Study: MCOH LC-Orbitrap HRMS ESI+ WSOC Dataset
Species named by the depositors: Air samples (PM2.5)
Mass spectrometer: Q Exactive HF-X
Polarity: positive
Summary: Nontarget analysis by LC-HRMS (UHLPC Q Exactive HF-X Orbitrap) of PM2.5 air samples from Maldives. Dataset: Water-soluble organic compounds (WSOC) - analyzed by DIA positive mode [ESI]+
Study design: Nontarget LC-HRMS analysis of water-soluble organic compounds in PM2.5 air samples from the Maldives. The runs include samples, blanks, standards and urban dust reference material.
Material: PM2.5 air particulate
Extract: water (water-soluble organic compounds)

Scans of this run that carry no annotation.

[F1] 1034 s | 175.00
MAJOR, >40%: 65.0387, 69.0699, 121.0284, 149.0232, 163.0388. MODERATE, 10-40%: 63.0230, 79.0590, 95.0534, 121.0395, 135.0439.

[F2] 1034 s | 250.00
MAJOR, >40%: 69.0699, 69.9924, 113.0344, 182.0559, 200.0664, 244.0925. MODERATE, 10-40%: 55.0545, 57.0701, 70.0288, 83.0930.

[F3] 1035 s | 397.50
MAJOR, >40%: 59.0606, 98.9875. MODERATE, 10-40%: 55.0545, 57.0701, 69.0699, 81.0772, 91.0594, 111.1168, 193.0495, 244.0926.

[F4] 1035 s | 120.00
MAJOR, >40%: 98.9874. MODERATE, 10-40%: 55.0545, 65.0387. MINOR, <10%: 59.0493, 62.9632, 67.0543, 69.0699, 79.0590, 81.0772, 91.0593.

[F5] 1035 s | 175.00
MAJOR, >40%: 65.0387, 69.0699, 149.0233. MODERATE, 10-40%: 55.0545, 63.0231, 79.0590, 93.0741, 121.0284, 135.0439, 163.0388.

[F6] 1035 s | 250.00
MAJOR, >40%: 69.0699, 69.9924, 83.0930, 113.0344, 182.0559, 200.0664, 244.0926. MODERATE, 10-40%: 55.0545, 57.0701, 95.0898.

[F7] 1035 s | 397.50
MAJOR, >40%: 59.0606, 98.9875. MODERATE, 10-40%: 69.0699, 111.1168. MINOR, <10%: 55.0545, 57.0701, 80.9809, 91.0593, 193.0495, 244.0926.

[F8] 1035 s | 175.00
MAJOR, >40%: 69.0699. MODERATE, 10-40%: 55.0545, 63.0231, 65.0387, 79.0590, 93.0741, 121.0284, 135.0440, 149.0233, 163.0388.

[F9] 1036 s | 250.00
MAJOR, >40%: 69.0699, 69.9924, 83.0930, 113.0345, 182.0560, 200.0664, 244.0926. MODERATE, 10-40%: 55.0545, 57.0701, 97.1045.

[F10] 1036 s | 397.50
MAJOR, >40%: 98.9875. MODERATE, 10-40%: 59.0606, 80.9809, 111.1168. MINOR, <10%: 55.0545, 57.0701, 69.0699, 71.0855, 81.0772, 91.0594.

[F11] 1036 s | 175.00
MAJOR, >40%: 69.0699. MODERATE, 10-40%: 55.0545, 63.0231, 65.0387, 79.0590, 111.1167, 121.0284, 121.0395, 149.0233, 163.0388.

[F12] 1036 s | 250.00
MAJOR, >40%: 69.0699, 69.9923, 113.0344, 182.0559, 200.0663, 244.0925. MODERATE, 10-40%: 55.0545, 57.0701, 81.0772, 83.0929.

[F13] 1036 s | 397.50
MAJOR, >40%: 98.9874. MODERATE, 10-40%: 59.0606, 80.9809, 111.1167. MINOR, <10%: 55.0545, 57.0701, 69.0699, 71.0855, 91.0593, 244.0925.

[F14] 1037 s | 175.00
MAJOR, >40%: 69.0699. MODERATE, 10-40%: 55.0545, 63.0231, 65.0387, 79.0590, 111.1167, 121.0284, 135.0439, 149.0233, 163.0388.

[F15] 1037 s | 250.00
MAJOR, >40%: 69.0699, 69.9924, 113.0345, 182.0560, 200.0664, 244.0926. MODERATE, 10-40%: 57.0701, 70.0288, 83.0930, 95.0898.

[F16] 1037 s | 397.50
MAJOR, >40%: 98.9875. MODERATE, 10-40%: 59.0606, 80.9809, 111.1168, 185.0807. MINOR, <10%: 57.0701, 68.9972, 69.0699, 129.0181, 157.0131.

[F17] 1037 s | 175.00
MAJOR, >40%: 69.0699, 149.0232. MODERATE, 10-40%: 55.0545, 63.0230, 65.0387, 68.9971, 111.0076, 121.0284, 135.0439, 163.0388.

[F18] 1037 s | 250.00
MAJOR, >40%: 69.9924, 113.0344, 182.0559, 200.0663, 244.0925. MODERATE, 10-40%: 55.0545, 57.0701, 69.0699, 70.0287, 129.0181.

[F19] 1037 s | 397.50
MAJOR, >40%: 68.9971, 98.9874, 185.0807. MODERATE, 10-40%: 59.0606, 111.0076, 111.1167, 129.0181, 139.0025, 157.0130, 259.1537.

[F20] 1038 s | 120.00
MAJOR, >40%: 98.9875. MODERATE, 10-40%: 62.9632, 68.9971. MINOR, <10%: 55.0545, 69.0699, 80.9809.

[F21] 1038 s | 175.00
MAJOR, >40%: 68.9971, 69.0699, 111.0076. MODERATE, 10-40%: 55.0545, 63.0230, 65.0387, 121.0284, 139.0025, 149.0232, 163.0388.

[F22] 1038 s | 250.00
MAJOR, >40%: 68.9971, 69.9924, 113.0344, 129.0181, 182.0559, 200.0664, 244.0926. MODERATE, 10-40%: 57.0701, 69.0699, 70.0288.

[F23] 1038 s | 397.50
MAJOR, >40%: 68.9971, 129.0181, 157.0130, 185.0807. MODERATE, 10-40%: 59.0606, 98.9874, 111.0076, 139.0025, 217.0341, 259.1537.

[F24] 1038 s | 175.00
MAJOR, >40%: 68.9971, 111.0076. MODERATE, 10-40%: 65.0387, 69.0699, 139.0025, 149.0232, 163.0388. MINOR, <10%: 57.0701, 121.0283, 125.0232.

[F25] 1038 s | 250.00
MAJOR, >40%: 68.9971, 69.9924, 113.0344, 129.0181, 200.0664, 244.0925. MODERATE, 10-40%: 57.0701, 111.0076, 139.0025, 182.0559.

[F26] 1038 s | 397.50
MAJOR, >40%: 68.9971, 129.0181, 157.0130, 185.0807. MODERATE, 10-40%: 59.0606, 98.9875, 111.0076, 139.0025, 217.0341, 259.1537.

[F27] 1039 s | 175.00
MAJOR, >40%: 68.9971, 111.0076. MODERATE, 10-40%: 65.0387, 69.0699, 139.0025, 149.0233, 163.0388. MINOR, <10%: 121.0284, 125.0233, 129.0181.

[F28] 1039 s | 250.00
MAJOR, >40%: 68.9971, 69.9924, 113.0344, 129.0181, 244.0926. MODERATE, 10-40%: 57.0701, 111.0076, 139.0025, 182.0560, 200.0664.

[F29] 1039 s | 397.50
MAJOR, >40%: 68.9971, 129.0181, 157.0131, 185.0807. MODERATE, 10-40%: 59.0606, 98.9875, 111.0076, 139.0025, 217.0342, 259.1538.

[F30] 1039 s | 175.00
MAJOR, >40%: 68.9971, 111.0076. MODERATE, 10-40%: 65.0387, 69.0699, 139.0025, 149.0233. MINOR, <10%: 57.0701, 125.0233, 129.0181, 163.0388.

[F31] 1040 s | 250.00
MAJOR, >40%: 68.9972, 69.9924, 113.0344, 129.0181, 244.0926. MODERATE, 10-40%: 57.0701, 111.0076, 139.0025, 182.0560, 200.0664.

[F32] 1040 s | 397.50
MAJOR, >40%: 68.9972, 129.0181, 157.0131, 185.0807. MODERATE, 10-40%: 59.0606, 111.0076, 139.0025, 217.0342, 259.1538. MINOR, <10%: 186.0841.

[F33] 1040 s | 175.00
MAJOR, >40%: 68.9972, 111.0076. MODERATE, 10-40%: 65.0387, 69.0699, 121.0284, 139.0025, 149.0233, 163.0389. MINOR, <10%: 57.0701, 129.0182.

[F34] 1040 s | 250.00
MAJOR, >40%: 68.9972, 69.9924, 113.0345, 129.0182, 182.0560, 200.0665, 244.0927. MODERATE, 10-40%: 70.0288, 111.0076, 139.0026.

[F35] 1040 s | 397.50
MAJOR, >40%: 68.9972, 129.0181, 157.0131, 185.0807. MODERATE, 10-40%: 59.0606, 111.0076, 139.0025, 217.0342, 259.1538. MINOR, <10%: 186.0841.

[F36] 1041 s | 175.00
MAJOR, >40%: 68.9971, 111.0076. MODERATE, 10-40%: 63.0231, 65.0387, 69.0699, 91.0593, 121.0284, 139.0025, 149.0233, 163.0389.

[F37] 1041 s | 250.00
MAJOR, >40%: 68.9971, 69.9924, 113.0344, 129.0181, 182.0559, 200.0664, 244.0925. MODERATE, 10-40%: 57.0701, 70.0287, 139.0025.

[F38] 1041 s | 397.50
MAJOR, >40%: 68.9971, 129.0181, 157.0130, 185.0807. MODERATE, 10-40%: 59.0606, 111.0076, 139.0025, 186.0840, 217.0341, 259.1537.

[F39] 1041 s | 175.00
MAJOR, >40%: 68.9972, 111.0076. MODERATE, 10-40%: 63.0231, 65.0387, 69.0699, 91.0593, 121.0284, 139.0025, 149.0233, 163.0388.

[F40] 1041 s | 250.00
MAJOR, >40%: 69.9924, 113.0344, 129.0181, 182.0559, 200.0664, 244.0925. MODERATE, 10-40%: 57.0701, 68.9971, 70.0287, 139.0025.

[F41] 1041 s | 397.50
MAJOR, >40%: 68.9971, 129.0181, 157.0130, 185.0807. MODERATE, 10-40%: 57.0701, 59.0606, 111.0076, 139.0025, 217.0341, 259.1537.

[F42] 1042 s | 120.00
MAJOR, >40%: 68.9972. MODERATE, 10-40%: 65.0387, 98.9875. MINOR, <10%: 55.0181, 55.0545, 58.0654, 59.0494, 67.0543, 79.0590, 91.0594.

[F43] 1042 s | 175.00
MAJOR, >40%: 68.9972, 111.0076, 149.0233. MODERATE, 10-40%: 65.0387, 69.0699, 91.0594, 121.0284, 131.0855, 139.0025, 163.0389.

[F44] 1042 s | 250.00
MAJOR, >40%: 69.9924, 113.0345, 129.0182, 182.0560, 200.0665, 244.0927. MODERATE, 10-40%: 57.0701, 68.9972, 70.0288, 95.0898.

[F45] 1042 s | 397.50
MAJOR, >40%: 59.0606, 68.9972, 129.0181, 157.0131, 185.0807. MODERATE, 10-40%: 57.0701, 111.0076, 139.0025, 217.0342, 259.1538.

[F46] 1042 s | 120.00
MAJOR, >40%: 68.9971. MODERATE, 10-40%: 55.0545, 59.0494, 65.0387, 67.0543, 91.0594, 98.9875. MINOR, <10%: 55.0181, 58.0654, 79.0590.

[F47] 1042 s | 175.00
MAJOR, >40%: 65.0387, 68.9972, 111.0076, 131.0855, 149.0233, 163.0388. MODERATE, 10-40%: 63.0231, 69.0699, 91.0594, 121.0284.

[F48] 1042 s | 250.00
MAJOR, >40%: 69.9924, 113.0344, 182.0559, 200.0664, 244.0926. MODERATE, 10-40%: 57.0701, 68.9972, 70.0288, 91.0593, 129.0181.

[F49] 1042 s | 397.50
MAJOR, >40%: 59.0606, 68.9971, 129.0181, 157.0130, 185.0807. MODERATE, 10-40%: 57.0701, 111.0076, 139.0025, 217.0341, 259.1537.

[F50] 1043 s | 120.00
MAJOR, >40%: 68.9971. MODERATE, 10-40%: 55.0545, 58.0654, 59.0494, 65.0387, 67.0543, 79.0590, 91.0594, 98.9875. MINOR, <10%: 81.0772.

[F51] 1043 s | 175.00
MAJOR, >40%: 63.0231, 65.0387, 68.9972, 111.0076, 121.0284, 131.0855, 149.0233, 163.0388. MODERATE, 10-40%: 69.0699, 91.0594.

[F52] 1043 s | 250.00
MAJOR, >40%: 69.9924, 113.0344, 182.0559, 200.0664, 244.0925. MODERATE, 10-40%: 57.0701, 70.0288, 81.0772, 95.0898, 129.0181.

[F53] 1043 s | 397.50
MAJOR, >40%: 59.0606, 68.9972, 129.0181, 157.0131, 185.0807. MODERATE, 10-40%: 57.0701, 111.0076, 139.0025, 217.0342, 259.1538.

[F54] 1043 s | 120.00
MAJOR, >40%: 68.9971. MODERATE, 10-40%: 55.0545, 58.0654, 59.0494, 65.0387, 67.0543, 79.0590, 91.0594, 98.9875, 100.0790.

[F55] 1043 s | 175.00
MAJOR, >40%: 65.0387, 68.9971, 91.0593, 111.0076, 121.0284, 149.0233, 163.0388. MODERATE, 10-40%: 63.0231, 69.0699, 131.0854.

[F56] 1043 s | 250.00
MAJOR, >40%: 69.9924, 113.0344, 182.0559, 200.0664, 244.0926. MODERATE, 10-40%: 57.0701, 70.0288, 81.0772, 95.0898, 129.0181.

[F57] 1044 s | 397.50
MAJOR, >40%: 59.0606, 68.9972, 129.0182, 157.0131, 185.0808. MODERATE, 10-40%: 57.0701, 89.0657, 111.0076, 139.0025, 259.1538.

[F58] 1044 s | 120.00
MAJOR, >40%: 59.0494, 65.0387, 68.9972. MODERATE, 10-40%: 55.0545, 58.0654, 67.0543, 79.0590, 91.0594, 98.9875, 100.0790.

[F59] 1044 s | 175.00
MAJOR, >40%: 63.0231, 65.0387, 68.9972, 91.0594, 121.0284, 149.0233, 163.0388. MODERATE, 10-40%: 69.0699, 79.0590, 135.0439.

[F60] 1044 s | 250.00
MAJOR, >40%: 69.9924, 113.0345, 182.0560, 200.0664, 244.0926. MODERATE, 10-40%: 57.0701, 70.0288, 81.0772, 91.0594, 95.0898.

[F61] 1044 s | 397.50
MAJOR, >40%: 59.0606, 68.9972, 129.0181, 157.0131, 185.0808. MODERATE, 10-40%: 57.0701, 89.0657, 91.0594, 111.0076, 139.0025.

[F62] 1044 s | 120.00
MAJOR, >40%: 55.0545, 59.0494, 65.0387, 67.0543, 68.9972, 91.0594. MODERATE, 10-40%: 58.0654, 79.0590, 81.0772, 98.9875.

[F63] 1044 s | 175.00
MAJOR, >40%: 63.0231, 65.0387, 121.0284, 149.0233, 163.0388. MODERATE, 10-40%: 68.9972, 69.0699, 79.0590, 91.0593, 135.0439.

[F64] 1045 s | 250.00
MAJOR, >40%: 69.9924, 113.0345, 182.0560, 200.0664, 244.0926. MODERATE, 10-40%: 57.0701, 70.0288, 81.0772, 95.0898, 109.1011.

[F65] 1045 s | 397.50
MAJOR, >40%: 59.0606, 185.0808. MODERATE, 10-40%: 57.0701, 68.9972, 89.0657, 91.0594, 129.0181, 133.0858, 157.0131, 187.1116.

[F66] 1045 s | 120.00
MAJOR, >40%: 55.0545, 58.0654, 59.0494, 65.0387, 67.0543, 68.9972, 79.0590, 81.0772, 91.0594, 100.0790.

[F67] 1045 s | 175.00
MAJOR, >40%: 63.0231, 65.0387, 121.0284, 135.0440, 149.0233, 163.0388. MODERATE, 10-40%: 62.9292, 79.0590, 91.0594, 138.9927.

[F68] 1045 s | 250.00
MAJOR, >40%: 69.9924, 113.0345, 182.0560, 200.0665, 244.0926. MODERATE, 10-40%: 57.0701, 70.0288, 81.0772, 91.0594, 95.0898.

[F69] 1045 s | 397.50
MAJOR, >40%: 59.0606, 185.0808. MODERATE, 10-40%: 57.0701, 68.9972, 89.0657, 91.0594, 129.0181, 133.0858, 157.0131, 187.1116.

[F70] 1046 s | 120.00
MAJOR, >40%: 55.0545, 58.0654, 59.0494, 65.0387, 67.0543, 68.9972, 79.0590, 81.0772, 91.0594, 100.0790.

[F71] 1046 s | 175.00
MAJOR, >40%: 63.0231, 65.0387, 121.0284, 135.0440, 149.0233, 163.0389. MODERATE, 10-40%: 79.0590, 91.0594, 95.0534, 121.0396.

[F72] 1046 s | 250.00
MAJOR, >40%: 69.9924, 113.0345, 182.0560, 200.0665, 244.0927. MODERATE, 10-40%: 57.0701, 70.0288, 81.0772, 95.0898, 109.1012.

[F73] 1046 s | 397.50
MAJOR, >40%: 59.0606. MODERATE, 10-40%: 57.0701, 68.9972, 81.0772, 89.0658, 91.0594, 129.0182, 157.0132, 185.0809, 187.1117.

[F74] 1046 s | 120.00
MAJOR, >40%: 55.0545, 58.0654, 59.0494, 65.0387, 67.0544, 68.9972, 79.0590, 81.0773, 91.0594, 100.0791.

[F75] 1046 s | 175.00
MAJOR, >40%: 63.0231, 65.0387, 121.0285, 135.0440, 149.0234, 163.0389. MODERATE, 10-40%: 79.0590, 91.0594, 95.0535, 121.0396.

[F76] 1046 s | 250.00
MAJOR, >40%: 69.9924, 113.0345, 182.0560, 200.0665, 244.0927. MODERATE, 10-40%: 70.0288, 81.0772, 95.0898, 109.1012, 149.0233.

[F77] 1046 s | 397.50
MAJOR, >40%: 59.0606. MODERATE, 10-40%: 55.0545, 57.0701, 67.0543, 81.0772, 89.0658, 91.0594, 105.0711, 185.0809, 187.1117.

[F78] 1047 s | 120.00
MAJOR, >40%: 55.0545, 58.0653, 59.0493, 59.0732, 65.0387, 67.0543, 79.0590, 81.0772, 91.0593, 100.0790.

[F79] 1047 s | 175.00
MAJOR, >40%: 63.0231, 65.0387, 121.0284, 135.0439, 149.0233, 163.0388. MODERATE, 10-40%: 79.0590, 91.0593, 95.0534, 133.0283.

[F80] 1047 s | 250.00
MAJOR, >40%: 69.9924, 113.0345, 182.0560, 200.0664, 244.0926. MODERATE, 10-40%: 67.0543, 70.0288, 81.0772, 91.0594, 95.0898.

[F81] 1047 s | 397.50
MAJOR, >40%: 59.0606. MODERATE, 10-40%: 55.0545, 57.0701, 67.0543, 79.0590, 81.0772, 89.0657, 91.0594, 105.0711, 187.1117.

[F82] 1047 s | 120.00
MAJOR, >40%: 55.0545, 58.0654, 59.0494, 59.0732, 65.0387, 67.0543, 79.0590, 81.0772, 91.0594, 100.0790.

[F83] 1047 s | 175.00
MAJOR, >40%: 63.0231, 65.0387, 121.0284, 135.0439, 149.0233, 163.0388. MODERATE, 10-40%: 79.0590, 91.0594, 95.0534, 133.0283.

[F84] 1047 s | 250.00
MAJOR, >40%: 69.9924, 113.0345, 182.0560, 200.0665, 244.0926. MODERATE, 10-40%: 70.0288, 81.0772, 91.0594, 95.0898, 149.0233.

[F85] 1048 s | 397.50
MAJOR, >40%: 59.0606. MODERATE, 10-40%: 55.0545, 57.0701, 67.0543, 79.0590, 81.0772, 89.0657, 91.0594, 95.0898, 105.0711.

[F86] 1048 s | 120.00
MAJOR, >40%: 55.0545, 58.0654, 59.0494, 59.0732, 65.0387, 67.0543, 79.0590, 81.0772, 91.0594, 100.0790.

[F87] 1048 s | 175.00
MAJOR, >40%: 63.0231, 65.0387, 121.0284, 135.0440, 138.9927, 149.0233, 163.0389. MODERATE, 10-40%: 79.0590, 91.0594, 133.0283.

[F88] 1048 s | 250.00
MAJOR, >40%: 69.9924, 113.0345, 182.0560, 200.0664, 244.0926. MODERATE, 10-40%: 70.0288, 81.0772, 91.0594, 95.0898, 109.1012.

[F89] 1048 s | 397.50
MAJOR, >40%: 59.0606. MODERATE, 10-40%: 55.0545, 57.0701, 67.0543, 79.0590, 81.0772, 89.0657, 91.0594, 95.0898, 105.0711.

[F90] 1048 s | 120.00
MAJOR, >40%: 55.0545, 58.0653, 59.0494, 59.0732, 65.0387, 67.0543, 79.0590, 81.0772, 91.0593. MODERATE, 10-40%: 100.0790.

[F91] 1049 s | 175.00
MAJOR, >40%: 63.0231, 65.0387, 79.0590, 121.0284, 135.0439, 149.0233, 163.0388. MODERATE, 10-40%: 91.0593, 95.0534, 121.0395.

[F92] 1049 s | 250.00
MAJOR, >40%: 69.9924, 113.0344, 182.0559, 200.0664, 244.0926. MODERATE, 10-40%: 55.0545, 70.0288, 81.0772, 91.0593, 95.0898.

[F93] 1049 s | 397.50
MAJOR, >40%: 59.0606. MODERATE, 10-40%: 55.0545, 57.0701, 67.0543, 69.0699, 79.0590, 81.0772, 91.0594, 95.0898, 105.0711.

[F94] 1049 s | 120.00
MAJOR, >40%: 55.0545, 58.0654, 59.0493, 65.0387, 67.0543, 79.0590, 81.0772, 91.0593, 100.0790. MODERATE, 10-40%: 69.0699.

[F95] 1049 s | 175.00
MAJOR, >40%: 63.0230, 65.0387, 121.0284, 135.0439, 149.0232, 163.0388. MODERATE, 10-40%: 79.0590, 81.0772, 95.0534, 121.0395.

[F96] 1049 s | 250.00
MAJOR, >40%: 69.9924, 113.0344, 182.0559, 200.0664, 244.0925. MODERATE, 10-40%: 70.0287, 81.0772, 95.0898, 109.1011, 149.0233.

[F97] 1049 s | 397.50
MAJOR, >40%: 59.0606. MODERATE, 10-40%: 55.0545, 57.0701, 67.0543, 79.0590, 81.0772, 89.0657, 91.0594, 95.0898, 105.0711.

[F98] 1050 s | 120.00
MAJOR, >40%: 55.0545, 58.0653, 59.0493, 65.0387, 67.0543, 79.0590, 81.0772, 91.0593, 100.0790. MODERATE, 10-40%: 59.0732.

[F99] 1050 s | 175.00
MAJOR, >40%: 63.0230, 65.0387, 121.0284, 135.0439, 149.0232, 163.0388. MODERATE, 10-40%: 79.0590, 91.0593, 95.0534, 121.0395.

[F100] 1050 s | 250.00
MAJOR, >40%: 69.9923, 113.0344, 182.0559, 200.0663, 244.0925. MODERATE, 10-40%: 70.0287, 81.0771, 91.0593, 95.0897, 149.0232.

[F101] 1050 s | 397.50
MAJOR, >40%: 59.0606. MODERATE, 10-40%: 55.0545, 57.0701, 67.0543, 79.0590, 81.0772, 89.0657, 91.0594, 95.0898, 105.0711.

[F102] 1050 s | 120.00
MAJOR, >40%: 55.0545, 58.0654, 59.0494, 59.0732, 65.0387, 67.0543, 79.0590, 81.0772, 91.0593, 100.0790.

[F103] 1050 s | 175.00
MAJOR, >40%: 63.0231, 65.0387, 91.0593, 121.0284, 135.0439, 149.0233, 163.0388. MODERATE, 10-40%: 79.0590, 95.0534, 121.0395.

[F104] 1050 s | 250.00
MAJOR, >40%: 69.9924, 113.0344, 182.0559, 200.0664, 244.0926. MODERATE, 10-40%: 70.0288, 81.0772, 95.0898, 149.0233. MINOR, <10%: 91.0594.

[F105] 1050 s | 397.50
MAJOR, >40%: 59.0606. MODERATE, 10-40%: 55.0545, 57.0701, 67.0543, 79.0590, 81.0772, 89.0657, 91.0594, 95.0898, 105.0711.

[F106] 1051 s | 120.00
MAJOR, >40%: 55.0545, 58.0653, 59.0493, 59.0732, 65.0387, 67.0543, 79.0590, 81.0772, 91.0593, 100.0790.

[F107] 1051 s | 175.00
MAJOR, >40%: 63.0231, 65.0387, 121.0284, 135.0439, 149.0233, 163.0388. MODERATE, 10-40%: 79.0590, 95.0534, 133.0283, 138.9926.

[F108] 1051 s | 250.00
MAJOR, >40%: 69.9924, 113.0344, 182.0559, 200.0663, 244.0925. MODERATE, 10-40%: 70.0287, 81.0772, 95.0898. MINOR, <10%: 57.0701, 109.1011.

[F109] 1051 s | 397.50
MAJOR, >40%: 59.0606. MODERATE, 10-40%: 55.0545, 57.0701, 67.0543, 71.0856, 79.0590, 81.0772, 89.0657, 91.0594, 95.0898.

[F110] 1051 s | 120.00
MAJOR, >40%: 55.0545, 58.0654, 59.0494, 65.0387, 67.0543, 79.0590, 81.0772, 91.0594, 100.0790. MODERATE, 10-40%: 59.0732.

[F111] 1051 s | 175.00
MAJOR, >40%: 63.0231, 65.0387, 121.0284, 133.0283, 135.0439, 149.0233, 163.0388. MODERATE, 10-40%: 79.0590, 91.0593, 95.0534.

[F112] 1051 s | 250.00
MAJOR, >40%: 69.9924, 113.0344, 182.0559, 200.0664, 244.0926. MODERATE, 10-40%: 57.0701, 70.0288, 81.0772, 95.0898, 149.0233.

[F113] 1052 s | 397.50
MAJOR, >40%: 59.0606. MODERATE, 10-40%: 55.0545, 57.0701, 67.0543, 71.0856, 79.0590, 81.0772, 89.0657, 91.0594, 95.0898.

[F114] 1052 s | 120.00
MAJOR, >40%: 55.0545, 58.0654, 59.0494, 59.0732, 65.0387, 67.0543, 79.0590, 81.0772, 91.0594, 100.0791.

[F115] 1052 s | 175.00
MAJOR, >40%: 63.0231, 65.0387, 121.0284, 133.0283, 135.0439, 138.9926, 149.0233, 163.0388. MODERATE, 10-40%: 79.0590, 95.0534.

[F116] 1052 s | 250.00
MAJOR, >40%: 69.9924, 113.0345, 182.0560, 200.0664, 244.0926. MODERATE, 10-40%: 57.0701, 70.0288, 81.0772, 95.0898, 149.0233.

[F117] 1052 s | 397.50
MAJOR, >40%: 59.0606. MODERATE, 10-40%: 55.0545, 57.0701, 67.0543, 79.0590, 81.0772, 89.0657, 91.0594, 95.0898, 133.0858.

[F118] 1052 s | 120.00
MAJOR, >40%: 55.0545, 58.0653, 59.0493, 65.0387, 67.0543, 79.0589, 81.0772, 91.0593, 100.0790. MODERATE, 10-40%: 59.0732.
